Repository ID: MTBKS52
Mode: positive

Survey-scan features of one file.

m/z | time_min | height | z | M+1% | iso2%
498.395 | 12.03 | 2.9e1 | - | - | -
112.519 | 12.03 | 1.8e1 | - | - | -
460.325 | 12.03 | 6.1e0 | - | - | -
143.964 | 12.04 | 3.1e1 | - | - | -
128.952 | 12.04 | 2.2e1 | - | - | -
223.991 | 12.04 | 1.5e1 | - | - | -
467.361 | 12.05 | 4.6e1 | - | - | -
498.403 | 12.05 | 3.8e1 | - | - | -
182.968 | 12.05 | 2.9e1 | - | - | -
241.883 | 12.05 | 1.6e1 | - | - | -
100.956 | 12.05 | 7.1e0 | - | - | -
195.992 | 12.06 | 7.1e0 | - | - | -
323.304 | 12.07 | 7.3e0 | - | - | -
114.978 | 12.08 | 6.1e0 | - | - | -
130.968 | 12.08 | 1.9e1 | - | - | -
165.987 | 12.08 | 1.3e1 | - | - | -
110.017 | 12.09 | 3.9e1 | - | - | -
184.986 | 12.09 | 3.8e1 | - | - | -
352.298 | 12.09 | 2.7e1 | - | - | -
140.997 | 12.09 | 2.3e1 | - | - | -
243.890 | 12.09 | 1.5e1 | - | - | -
459.330 | 12.10 | 1.7e1 | - | - | -
130.005 | 12.10 | 1.1e1 | - | - | -
349.297 | 12.11 | 2.4e1 | - | - | -
112.517 | 12.12 | 2.0e1 | - | - | -
183.977 | 12.12 | 1.1e1 | - | - | -
438.380 | 12.13 | 1.0e1 | - | - | -
579.290 | 12.13 | 1.8e1 | - | - | -
101.007 | 12.13 | 9.1e0 | - | - | -
115.967 | 12.14 | 2.4e1 | - | - | -
125.966 | 12.14 | 1.2e1 | - | - | -
100.014 | 12.14 | 9.9e0 | - | - | -
580.303 | 12.14 | 8.1e0 | - | - | -
128.956 | 12.15 | 2.3e1 | - | - | -
165.993 | 12.15 | 1.8e1 | - | - | -
101.068 | 12.15 | 1.2e1 | - | - | -
459.326 | 12.15 | 8.1e0 | - | - | -
140.962 | 12.16 | 1.3e1 | - | - | -
379.299 | 12.16 | 1.0e1 | - | - | -
117.959 | 12.17 | 1.6e1 | - | - | -
